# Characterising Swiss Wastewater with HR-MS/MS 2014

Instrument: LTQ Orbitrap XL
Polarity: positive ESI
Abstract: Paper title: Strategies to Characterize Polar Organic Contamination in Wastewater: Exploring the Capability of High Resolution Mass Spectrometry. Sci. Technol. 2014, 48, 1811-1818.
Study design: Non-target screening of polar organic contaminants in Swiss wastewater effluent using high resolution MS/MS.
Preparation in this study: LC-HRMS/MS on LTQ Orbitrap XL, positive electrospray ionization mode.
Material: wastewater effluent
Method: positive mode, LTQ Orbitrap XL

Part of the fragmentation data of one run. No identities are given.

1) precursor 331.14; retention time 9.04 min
{"x": [175.005, 211.139, 216.918, 242.966, 253.166, 257.089, 266.975, 271.109, 273.106, 277.020, 285.124, 286.990, 295.027, 299.160, 301.278, 303.045, 304.032, 313.044, 314.216, 316.155], "intensity": [6, 4, 10, 9, 6, 9, 11, 10, 4, 5, 41, 15, 18, 16, 8, 12, 5, 100, 9, 16]}

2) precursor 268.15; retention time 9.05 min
{"x": [116.000, 191.017, 204.981, 211.873, 219.832, 224.032, 225.988, 232.139, 232.995, 235.993, 240.080, 250.035, 250.900, 252.777], "intensity": [4, 5, 13, 7, 4, 4, 34, 11, 34, 12, 9, 62, 100, 4]}

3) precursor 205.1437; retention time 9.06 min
{"x": [72.061, 88.937, 106.964, 110.918, 116.967, 118.991, 128.933, 132.054, 133.027, 136.951, 145.099, 146.946, 149.057, 151.023, 161.056, 162.933, 164.965, 171.196, 174.984, 177.959, 179.004, 180.043, 188.915, 190.152, 191.912], "intensity": [10, 26, 6, 6, 8, 11, 26, 17, 50, 6, 23, 35, 19, 82, 53, 10, 11, 22, 9, 5, 47, 20, 100, 7, 17]}

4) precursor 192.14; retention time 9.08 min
{"x": [115.912, 118.850, 149.953, 156.003, 174.016], "intensity": [5, 50, 4, 17, 100]}

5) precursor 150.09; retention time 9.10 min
{"x": [71.957, 103.084, 104.860, 106.950, 108.132, 114.078, 116.971, 118.000, 121.901, 131.891, 132.873, 134.958], "intensity": [17, 17, 49, 10, 13, 19, 63, 4, 42, 72, 100, 19]}

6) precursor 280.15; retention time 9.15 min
{"x": [117.074, 118.093, 135.927, 189.015, 189.949, 192.059, 194.991, 210.119, 220.069, 221.129, 234.129, 237.960, 244.053, 247.927, 252.165, 261.992, 262.983], "intensity": [5, 4, 5, 5, 8, 7, 4, 5, 13, 5, 10, 100, 6, 21, 12, 73, 6]}

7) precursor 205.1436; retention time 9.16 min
{"x": [89.004, 92.882, 116.972, 123.010, 129.118, 130.828, 132.943, 136.905, 145.075, 147.080, 149.114, 150.913, 161.105, 162.966, 164.919, 175.016, 176.006, 176.988, 179.058, 179.866, 188.981, 190.072, 191.993], "intensity": [9, 13, 4, 9, 14, 9, 60, 30, 26, 25, 31, 65, 32, 9, 20, 19, 4, 8, 55, 7, 100, 5, 12]}

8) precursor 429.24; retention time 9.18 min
{"x": [195.096, 206.931, 386.175, 401.177], "intensity": [13, 100, 7, 19]}

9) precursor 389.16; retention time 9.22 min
{"x": [70.924, 74.066, 93.873, 94.097, 113.907, 149.012, 201.047, 204.055, 365.829, 372.211, 389.163], "intensity": [2, 2, 2, 2, 2, 3, 34, 2, 2, 3, 100]}

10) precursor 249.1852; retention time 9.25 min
{"x": [94.988, 108.985, 120.953, 123.035, 134.916, 137.012, 147.104, 151.088, 160.994, 173.154, 175.077, 176.885, 179.058, 185.099, 189.048, 191.000, 192.998, 203.155, 205.058, 207.052, 213.055, 217.087, 219.179, 221.016, 231.008, 234.246], "intensity": [5, 7, 6, 11, 6, 12, 8, 8, 4, 6, 14, 4, 5, 13, 10, 11, 6, 19, 15, 21, 12, 8, 6, 15, 100, 8]}

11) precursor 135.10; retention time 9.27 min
{"x": [78.945, 89.828, 92.771, 106.998, 117.021], "intensity": [24, 18, 13, 100, 36]}

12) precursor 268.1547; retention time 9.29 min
{"x": [204.982, 222.005, 224.067, 226.068, 232.046, 233.007, 236.116, 250.001, 250.879], "intensity": [100, 7, 5, 8, 4, 42, 6, 29, 62]}

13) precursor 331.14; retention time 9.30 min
{"x": [229.127, 243.185, 247.073, 253.105, 256.921, 259.109, 267.042, 272.990, 275.148, 285.128, 295.003, 295.878, 302.135, 303.073, 312.356, 313.096, 313.931, 316.028], "intensity": [8, 5, 5, 5, 8, 4, 13, 12, 5, 37, 21, 17, 5, 15, 5, 100, 22, 10]}

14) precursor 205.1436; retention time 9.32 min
{"x": [84.952, 88.874, 94.983, 121.028, 129.164, 131.064, 132.886, 136.857, 145.033, 146.959, 149.005, 151.020, 160.993, 163.093, 165.014, 170.834, 174.993, 178.957, 188.984, 190.014, 191.944], "intensity": [4, 5, 4, 5, 9, 8, 35, 10, 17, 34, 10, 30, 19, 9, 8, 7, 7, 14, 100, 6, 12]}

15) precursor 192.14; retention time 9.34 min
{"x": [115.985, 118.865, 150.105, 156.107, 173.987, 174.934], "intensity": [6, 33, 12, 13, 100, 6]}

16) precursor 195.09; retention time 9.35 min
{"x": [88.924, 106.924, 132.949, 134.957, 137.916, 149.062, 151.002, 152.953, 163.096, 167.105, 177.053, 180.020], "intensity": [29, 6, 27, 15, 100, 11, 6, 12, 6, 22, 63, 11]}

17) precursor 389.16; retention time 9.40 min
{"x": [58.061, 63.993, 77.965, 91.951, 165.089, 173.006, 201.046, 283.350, 351.759, 389.163], "intensity": [3, 3, 3, 3, 3, 3, 35, 4, 3, 100]}

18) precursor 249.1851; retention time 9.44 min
{"x": [133.021, 134.987, 136.855, 146.950, 160.947, 162.984, 165.007, 172.959, 175.049, 185.031, 187.115, 189.037, 191.041, 192.964, 202.999, 205.008, 207.069, 213.022, 217.009, 221.130, 231.063, 234.016], "intensity": [5, 4, 5, 8, 11, 7, 13, 15, 7, 17, 6, 31, 10, 7, 37, 24, 28, 18, 4, 23, 100, 18]}

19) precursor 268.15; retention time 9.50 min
{"x": [190.921, 204.949, 222.049, 232.975, 235.792, 240.083, 250.046, 250.921, 253.068], "intensity": [4, 22, 5, 52, 7, 5, 79, 100, 8]}

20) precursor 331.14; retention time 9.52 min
{"x": [161.098, 193.022, 200.825, 205.219, 223.227, 227.060, 233.203, 237.110, 243.141, 253.018, 256.879, 267.068, 268.947, 271.066, 273.139, 274.983, 276.948, 285.117, 289.006, 295.098, 298.949, 302.853, 312.989, 314.026, 315.734, 316.259], "intensity": [5, 5, 4, 5, 5, 5, 5, 4, 8, 15, 5, 9, 10, 11, 21, 14, 7, 37, 25, 17, 11, 12, 100, 25, 10, 5]}

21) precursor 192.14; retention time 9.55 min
{"x": [108.002, 115.946, 118.932, 146.067, 155.981, 174.026, 174.882], "intensity": [13, 7, 34, 4, 12, 100, 12]}

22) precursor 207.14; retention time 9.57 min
{"x": [88.885, 97.024, 118.954, 128.915, 130.945, 133.055, 137.061, 145.077, 146.970, 148.972, 151.041, 161.057, 162.906, 165.011, 171.011, 174.848, 178.968, 188.911, 191.956], "intensity": [8, 5, 15, 21, 6, 33, 21, 7, 22, 16, 13, 23, 5, 27, 4, 7, 34, 100, 17]}

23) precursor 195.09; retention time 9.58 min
{"x": [89.007, 109.048, 110.951, 132.946, 134.949, 137.894, 149.049, 150.063, 150.962, 151.894, 153.023, 159.040, 163.023, 165.088, 167.083, 176.879], "intensity": [10, 8, 18, 22, 39, 88, 22, 5, 6, 5, 19, 11, 14, 10, 29, 100]}

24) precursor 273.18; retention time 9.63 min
{"x": [96.983, 171.076, 195.047, 197.031, 212.989, 227.051, 228.984, 230.982, 237.058, 245.109, 254.996, 256.078, 258.037], "intensity": [4, 5, 14, 11, 8, 19, 4, 4, 10, 9, 100, 7, 4]}

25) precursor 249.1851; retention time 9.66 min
{"x": [107.085, 119.049, 119.085, 121.101, 131.085, 133.101, 135.080, 145.101, 147.117, 157.101, 161.096, 161.132, 171.116, 173.132, 175.112, 177.127, 185.132, 187.148, 189.127, 189.164, 190.135, 191.143, 205.158, 207.138, 213.164, 231.174, 249.185], "intensity": [5, 6, 14, 4, 9, 27, 4, 8, 31, 6, 100, 5, 7, 13, 21, 5, 5, 9, 16, 34, 4, 25, 7, 10, 8, 56, 7]}

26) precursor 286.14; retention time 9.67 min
{"x": [169.935, 222.016, 225.998, 228.041, 242.051, 244.111, 267.996], "intensity": [100, 8, 5, 7, 85, 7, 39]}

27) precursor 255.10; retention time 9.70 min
{"x": [142.827, 194.960, 198.897, 208.969, 219.091, 223.112, 227.108, 236.996, 238.040], "intensity": [7, 24, 11, 100, 5, 8, 5, 67, 6]}

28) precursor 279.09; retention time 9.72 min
{"x": [200.928, 218.929, 251.045, 261.014], "intensity": [100, 4, 11, 14]}

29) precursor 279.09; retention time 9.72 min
{"x": [57.948, 106.042, 125.876, 141.071, 142.078, 149.023, 156.093, 167.085, 169.103, 171.010, 180.111, 193.881, 198.141, 201.047, 219.056, 223.041, 247.075, 279.093], "intensity": [3, 3, 3, 3, 3, 19, 8, 3, 4, 9, 3, 2, 3, 17, 7, 4, 4, 100]}

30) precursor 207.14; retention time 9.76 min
{"x": [118.965, 133.009, 134.972, 136.947, 146.902, 151.010, 158.866, 161.000, 164.981, 176.897, 179.079, 188.983], "intensity": [4, 11, 6, 4, 10, 10, 100, 14, 5, 18, 15, 26]}

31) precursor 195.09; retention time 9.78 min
{"x": [88.905, 132.928, 135.016, 137.069, 137.869, 141.158, 149.086, 151.013, 162.880, 166.969, 177.027, 180.010], "intensity": [13, 9, 12, 5, 100, 4, 6, 9, 10, 6, 56, 13]}

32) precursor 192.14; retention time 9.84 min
{"x": [118.863, 156.099, 174.030], "intensity": [29, 10, 100]}

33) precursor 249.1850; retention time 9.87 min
{"x": [105.069, 107.085, 119.049, 119.085, 121.101, 131.085, 133.101, 135.116, 145.101, 147.116, 151.111, 157.101, 161.096, 161.132, 171.116, 173.132, 175.111, 177.127, 187.148, 189.127, 189.163, 190.135, 191.143, 205.158, 207.138, 207.174, 213.164, 231.174, 249.184], "intensity": [5, 5, 6, 18, 4, 11, 29, 5, 8, 32, 4, 6, 100, 5, 7, 13, 21, 6, 10, 15, 34, 4, 27, 5, 10, 5, 8, 57, 8]}

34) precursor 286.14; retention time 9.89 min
{"x": [147.072, 158.044, 169.959, 186.201, 188.105, 196.006, 201.151, 223.903, 225.199, 226.179, 228.196, 240.134, 242.130, 244.146, 254.195, 258.141, 268.150, 269.037, 271.271], "intensity": [5, 61, 95, 4, 7, 5, 5, 9, 5, 6, 10, 16, 100, 8, 7, 6, 61, 7, 5]}

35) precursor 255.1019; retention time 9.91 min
{"x": [194.941, 208.925, 236.925, 238.036], "intensity": [17, 100, 50, 5]}

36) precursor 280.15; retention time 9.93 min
{"x": [120.879, 165.968, 178.069, 180.163, 180.934, 191.068, 195.215, 200.860, 201.980, 205.800, 219.964, 232.930, 234.006, 237.002, 238.075, 244.079, 247.021, 247.883, 252.003, 260.923, 262.039, 263.021], "intensity": [15, 9, 12, 5, 5, 6, 10, 39, 52, 10, 10, 4, 14, 100, 14, 6, 4, 46, 12, 8, 64, 20]}

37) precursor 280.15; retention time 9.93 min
{"x": [122.923, 161.935, 188.978, 238.055, 248.078], "intensity": [43, 43, 42, 46, 100]}

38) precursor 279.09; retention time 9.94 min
{"x": [200.898, 223.027, 236.954, 243.064, 246.907, 251.017, 261.015], "intensity": [100, 6, 8, 5, 90, 19, 27]}

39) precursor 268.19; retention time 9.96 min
{"x": [222.070, 224.079, 226.019, 232.263, 233.020, 235.978, 250.021, 250.938], "intensity": [9, 5, 4, 5, 21, 5, 59, 100]}

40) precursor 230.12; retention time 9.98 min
{"x": [85.998, 97.930, 99.912, 116.920, 119.012, 144.922, 145.895, 185.019, 187.093, 187.946, 211.954, 212.945], "intensity": [11, 10, 7, 7, 12, 100, 5, 33, 5, 54, 20, 14]}
